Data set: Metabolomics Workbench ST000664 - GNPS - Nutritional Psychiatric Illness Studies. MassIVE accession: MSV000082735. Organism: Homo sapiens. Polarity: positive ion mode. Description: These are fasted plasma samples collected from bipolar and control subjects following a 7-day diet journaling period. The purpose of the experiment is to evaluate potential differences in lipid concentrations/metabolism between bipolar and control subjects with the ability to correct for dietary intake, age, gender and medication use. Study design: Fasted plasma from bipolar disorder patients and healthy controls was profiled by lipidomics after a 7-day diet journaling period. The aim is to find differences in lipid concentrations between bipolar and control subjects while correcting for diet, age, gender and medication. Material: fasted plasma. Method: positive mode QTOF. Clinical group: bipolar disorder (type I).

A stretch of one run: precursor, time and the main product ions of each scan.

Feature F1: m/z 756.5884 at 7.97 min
peaks = [
    (756.5832,999),
    (337.2705,354),
    (420.3220,152),
    (615.5630,95),
    (184.0724,18),
    (335.3348,18),
    (460.2845,17),
    (322.3442,14),
    (392.3116,11),
    (365.3010,8),
    (417.2534,8),
    (460.2659,7)
]

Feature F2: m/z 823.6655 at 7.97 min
peaks = [
    (823.6605,999),
    (764.5909,269),
    (640.5948,144)
]

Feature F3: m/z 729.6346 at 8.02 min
peaks = [
    (669.4879,999),
    (59.0634,872),
    (669.4661,816),
    (184.0704,558),
    (321.2027,407),
    (693.5006,399),
    (337.2787,394),
    (609.4676,374),
    (588.5399,306),
    (669.5123,261),
    (634.4846,254),
    (693.4764,200),
    (608.4594,187),
    (538.4748,176)
]

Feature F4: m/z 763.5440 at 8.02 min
peaks = [
    (195.0354,999),
    (184.0731,189),
    (116.9669,52),
    (185.0719,34)
]

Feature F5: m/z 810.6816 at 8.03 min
peaks = [
    (792.6669,999),
    (630.6173,441),
    (184.0729,303),
    (751.5714,159),
    (264.2675,157),
    (612.6055,128),
    (262.2537,94),
    (627.5816,57),
    (648.6323,55),
    (614.6239,28),
    (616.5592,26),
    (600.5981,22)
]

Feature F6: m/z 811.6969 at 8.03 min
peaks = [
    (617.5106,999),
    (793.6690,576),
    (217.0177,436),
    (184.0732,328),
    (631.6188,223),
    (752.5857,99),
    (613.6144,58),
    (264.2680,56),
    (628.5997,48),
    (265.2733,43),
    (262.2528,41),
    (263.2547,32),
    (630.6083,31),
    (649.6360,28)
]

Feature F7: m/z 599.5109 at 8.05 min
peaks = [
    (599.5125,999),
    (59.0628,246),
    (581.5420,53),
    (564.5030,47),
    (316.3013,26),
    (312.2643,17),
    (264.2857,16),
    (237.2726,15),
    (340.3093,9),
    (313.2815,9),
    (264.2685,8)
]

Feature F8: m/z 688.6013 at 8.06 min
peaks = [
    (653.5638,999),
    (688.5953,661),
    (671.5621,295),
    (579.5325,206),
    (341.3047,162),
    (339.2910,156),
    (415.3428,139),
    (387.3105,133),
    (313.2723,127),
    (389.3039,117),
    (315.2713,40),
    (267.2677,25),
    (239.2351,21)
]

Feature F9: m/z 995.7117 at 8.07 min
peaks = [
    (801.6826,999),
    (995.7028,229),
    (184.0735,148)
]

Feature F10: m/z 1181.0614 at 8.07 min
peaks = [
    (612.5540,999),
    (577.5162,727),
    (551.5009,703),
    (313.2731,259),
    (339.2887,247),
    (586.5397,238),
    (1181.0590,228),
    (595.5270,127),
    (569.5142,65)
]

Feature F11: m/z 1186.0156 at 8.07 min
peaks = [
    (617.5079,999),
    (591.4936,439),
    (1186.0146,371)
]

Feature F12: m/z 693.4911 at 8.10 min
peaks = [
    (633.4797,999),
    (693.4857,642),
    (576.5717,579),
    (321.2093,566),
    (377.2368,164),
    (594.5880,142),
    (691.3227,138),
    (236.2415,131),
    (594.5612,87),
    (573.4537,82),
    (295.1914,78),
    (558.5731,50),
    (437.3345,38),
    (576.6057,35)
]

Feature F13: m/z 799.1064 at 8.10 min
peaks = [
    (411.0468,999),
    (217.0188,715),
    (605.0759,320),
    (780.6754,171),
    (184.0733,155),
    (799.0970,144),
    (587.0536,108),
    (393.0301,75),
    (618.6316,72),
    (781.6772,60),
    (780.6407,57),
    (264.2712,53),
    (781.0618,45),
    (605.1276,42)
]

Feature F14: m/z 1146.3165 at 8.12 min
peaks = [
    (1146.3263,999),
    (371.1029,117),
    (355.0716,103),
    (429.0868,101),
    (445.1175,85),
    (1111.2870,82),
    (550.6190,39),
    (503.1030,28),
    (823.6526,27),
    (281.0541,26),
    (551.6121,25),
    (836.1684,23),
    (551.6297,17),
    (835.6379,17)
]

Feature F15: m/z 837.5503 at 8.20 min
peaks = [
    (778.6055,999),
    (643.5248,908),
    (654.6132,490),
    (837.5604,341),
    (217.0184,184),
    (184.0733,27),
    (834.9885,21)
]

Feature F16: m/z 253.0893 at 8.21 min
peaks = [
    (195.0364,999),
    (116.9686,739),
    (59.0633,443),
    (253.0894,101),
    (134.9791,75),
    (88.9382,29),
    (114.9532,28),
    (152.9876,25)
]

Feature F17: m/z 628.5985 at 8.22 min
peaks = [
    (628.5945,999),
    (262.2527,161),
    (264.2672,118),
    (593.5408,64),
    (610.5948,39),
    (280.2612,32),
    (610.6292,29),
    (610.5659,25),
    (328.2877,23),
    (282.2762,20),
    (369.3437,18),
    (611.4734,17),
    (252.2728,16),
    (329.2991,16)
]

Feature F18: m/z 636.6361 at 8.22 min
peaks = [
    (636.6338,999),
    (618.6152,262),
    (601.5239,245),
    (59.0625,163),
    (337.2689,146),
    (339.2904,145),
    (601.5604,68),
    (619.5198,62),
    (578.5968,55),
    (264.2751,44),
    (245.2253,31),
    (337.2867,28),
    (430.3788,25),
    (600.6035,24)
]

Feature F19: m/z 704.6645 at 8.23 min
peaks = [
    (704.6631,999),
    (59.0621,124),
    (184.0729,52),
    (628.5981,43),
    (669.5999,22),
    (262.2608,12),
    (185.0748,9),
    (610.5908,9),
    (510.3394,8),
    (702.4033,7),
    (250.2493,7),
    (264.2660,6),
    (369.3465,5)
]

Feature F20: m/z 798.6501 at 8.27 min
peaks = [
    (798.6435,999),
    (780.6644,725),
    (618.6161,322),
    (264.2687,126),
    (600.6099,92),
    (739.5630,65),
    (184.0730,64),
    (411.0453,57),
    (250.2539,38),
    (781.5602,30),
    (217.0137,25),
    (282.2773,19),
    (780.5934,18),
    (654.5945,17)
]

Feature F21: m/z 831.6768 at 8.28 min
peaks = [
    (831.6794,999),
    (184.0735,152),
    (813.6796,122),
    (815.6832,100),
    (651.6367,95),
    (813.7148,88),
    (773.6163,81),
    (797.6830,70),
    (669.6618,62),
    (633.6276,48),
    (632.6291,48),
    (813.6547,38),
    (614.6179,36),
    (650.6410,33)
]

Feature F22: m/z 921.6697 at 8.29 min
peaks = [
    (839.6908,999),
    (756.5554,277),
    (838.6835,232),
    (859.6749,183),
    (656.6030,103),
    (184.0733,91),
    (780.6258,77),
    (862.1344,67),
    (837.6381,66),
    (902.7419,65),
    (839.7634,63),
    (656.6348,63),
    (780.5966,61),
    (779.6147,57)
]

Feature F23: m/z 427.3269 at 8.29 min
peaks = [
    (427.3286,999),
    (418.3220,202),
    (162.9478,122),
    (264.2695,104),
    (222.0208,47),
    (240.0328,34),
    (418.3493,28),
    (295.2039,27),
    (184.0758,21),
    (180.9583,20),
    (406.3319,18),
    (376.4045,14),
    (344.9873,14),
    (406.3500,13)
]

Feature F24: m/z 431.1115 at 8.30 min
peaks = [
    (237.0822,999),
    (195.0355,609),
    (116.9684,161),
    (134.9784,33),
    (431.1071,30),
    (152.9904,27)
]

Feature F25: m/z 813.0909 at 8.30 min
peaks = [
    (184.0742,999),
    (794.6871,205),
    (788.5977,69),
    (278.2838,54),
    (185.0772,53),
    (614.6217,49),
    (795.6721,44),
    (632.6392,44),
    (787.6830,39),
    (264.2670,38),
    (778.6274,36),
    (809.6510,31),
    (125.0015,30),
    (810.6384,25)
]

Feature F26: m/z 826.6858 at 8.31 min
peaks = [
    (815.7006,999),
    (778.6085,330),
    (184.0736,284),
    (654.6137,162),
    (816.7022,115),
    (779.6156,30)
]

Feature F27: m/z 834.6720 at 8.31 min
peaks = [
    (834.6707,999),
    (632.6357,71),
    (776.6499,63),
    (805.1378,56),
    (614.6179,46),
    (361.2715,28),
    (693.6179,26),
    (184.0726,22),
    (474.3693,18),
    (815.6907,16),
    (805.6370,15),
    (794.5681,12),
    (518.8566,12),
    (392.3826,9)
]

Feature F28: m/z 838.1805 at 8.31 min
peaks = [
    (778.6071,999),
    (779.6097,829),
    (654.6135,712),
    (655.6181,392),
    (838.1843,141),
    (614.6260,21)
]

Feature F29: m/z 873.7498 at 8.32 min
peaks = [
    (815.6964,999),
    (184.0741,180),
    (873.7489,137)
]

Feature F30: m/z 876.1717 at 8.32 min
peaks = [
    (817.7007,999),
    (184.0725,356),
    (876.1781,355),
    (837.6833,211),
    (846.1641,156),
    (838.6827,137),
    (816.7016,108),
    (818.7037,85),
    (778.6043,78),
    (654.6110,46),
    (816.6298,44),
    (185.0769,44),
    (815.7043,32),
    (794.5948,30)
]
